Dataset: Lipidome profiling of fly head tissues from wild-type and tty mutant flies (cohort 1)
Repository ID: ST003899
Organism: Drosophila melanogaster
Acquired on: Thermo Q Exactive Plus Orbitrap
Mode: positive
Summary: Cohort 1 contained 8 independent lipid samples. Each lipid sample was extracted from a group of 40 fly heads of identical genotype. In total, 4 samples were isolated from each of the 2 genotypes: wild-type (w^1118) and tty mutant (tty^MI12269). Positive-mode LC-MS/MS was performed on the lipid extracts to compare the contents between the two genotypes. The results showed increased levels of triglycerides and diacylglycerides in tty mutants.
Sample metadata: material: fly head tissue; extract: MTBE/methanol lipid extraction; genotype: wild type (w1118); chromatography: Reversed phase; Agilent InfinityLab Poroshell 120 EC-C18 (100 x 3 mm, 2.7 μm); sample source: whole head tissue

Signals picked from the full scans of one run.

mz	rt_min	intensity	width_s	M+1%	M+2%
726.603	14.75	1.5e5	12	57	-
996.836	14.75	8.4e4	10	69	-
436.342	14.75	7.0e4	35	-	-
698.631	14.75	6.5e4	13	-	-
766.656	14.76	5.6e5	17	54	-
388.342	14.76	2.2e5	75	-	-
377.320	14.76	1.9e5	12	31	-
828.649	14.76	1.9e5	12	52	-
606.555	14.76	1.2e5	10	-	-
735.476	14.76	1.0e5	10	-	-
726.567	14.76	9.8e4	10	-	-
827.717	14.76	9.0e4	25	-	-
1060.640	14.76	8.4e4	9	-	-
920.312	14.76	7.2e4	9	-	-
597.546	14.76	6.7e4	7	-	-
838.714	14.76	6.0e4	6	-	-
920.756	14.76	5.9e4	8	-	-
529.462	14.77	4.9e5	12	37	-
341.305	14.77	2.7e5	13	-	-
1054.298	14.77	2.1e5	11	89	92
370.201	14.77	1.8e5	60	-	-
811.686	14.77	1.7e5	13	-	-
762.602	14.77	1.7e5	11	-	-
712.624	14.77	1.3e5	10	48	-
818.686	14.77	8.9e4	16	-	-
564.499	14.77	6.5e4	6	-	-
714.567	14.77	6.2e4	7	-	-
790.560	14.77	6.1e4	5	-	-
844.680	14.77	5.6e4	6	-	-
464.349	14.77	5.2e4	5	-	-
507.424	14.77	5.1e4	4	-	-
432.885	14.78	2.3e5	56	-	-
584.635	14.78	1.2e5	12	49	-
395.425	14.78	6.6e4	16	-	-
579.535	14.78	3.8e5	11	-	-
824.698	14.78	1.9e5	24	-	-
786.672	14.78	1.7e5	9	-	-
668.620	14.78	1.6e5	9	50	-
985.804	14.78	1.1e5	10	45	-
735.745	14.78	8.4e4	10	-	-
694.599	14.78	6.5e4	8	-	-
854.745	14.78	5.8e4	4	-	-
921.313	14.78	5.8e4	5	-	-
670.599	14.78	5.1e4	3	-	-
652.588	14.79	3.6e5	18	48	-
598.650	14.79	3.4e5	11	42	-
724.609	14.79	3.2e5	10	52	-
810.682	14.79	2.9e5	12	-	-
605.551	14.79	2.3e5	11	-	-
339.345	14.79	2.2e5	57	-	-
649.644	14.79	2.2e5	10	-	-
826.714	14.79	1.5e5	22	-	-
698.667	14.79	8.8e4	11	-	-
870.695	14.79	8.7e4	15	-	-
852.730	14.79	8.2e4	32	-	-
598.614	14.79	5.8e4	5	-	-
676.660	14.80	7.8e4	8	-	-
749.761	14.81	6.9e4	9	-	-
549.561	14.82	1.0e5	12	-	-
612.629	14.82	8.9e4	17	-	-
896.713	14.82	8.4e4	15	-	-
535.545	14.82	8.0e4	33	-	-
614.465	14.82	6.6e4	7	-	-
954.798	14.82	6.2e4	8	-	-
871.699	14.82	5.3e4	8	-	-
684.604	14.82	5.2e4	4	-	-
724.645	14.83	4.8e5	10	49	-
581.551	14.83	1.4e5	10	-	-
477.503	14.83	1.1e5	14	-	-
645.544	14.83	8.2e4	13	-	-
623.561	14.83	7.8e4	8	-	-
1010.816	14.83	7.4e4	6	-	-
746.607	14.83	7.0e4	4	-	-
648.641	14.84	5.2e5	10	-	-
693.586	14.84	3.9e5	13	20	-
762.638	14.84	2.6e5	11	59	-
522.431	14.84	1.1e5	7	-	-
825.702	14.84	9.9e4	24	-	-
668.656	14.84	9.3e4	14	52	-
355.284	14.84	7.6e4	9	-	-
853.733	14.84	6.7e4	9	-	-
566.587	14.84	6.6e4	17	-	-
598.577	14.84	6.1e4	11	-	-
737.649	14.84	5.3e4	6	-	-
613.462	14.84	1.2e5	10	-	-
704.582	14.84	1.2e5	15	-	-
659.522	14.85	2.5e5	9	49	-
922.771	14.85	1.2e5	14	65	-
624.630	14.85	9.3e4	11	-	-
536.166	14.85	6.8e4	7	-	-
801.701	14.86	1.3e5	17	-	-
1128.317	14.86	1.1e5	11	106	106
381.300	14.86	8.5e4	8	-	-
720.687	14.86	7.7e4	9	-	-
449.472	14.86	6.6e4	8	-	-
666.603	14.87	3.6e5	9	-	-
628.588	14.87	2.7e5	11	53	-
751.628	14.87	1.3e5	13	-	-
625.596	14.87	9.2e4	10	-	-
644.574	14.87	8.4e4	8	-	-
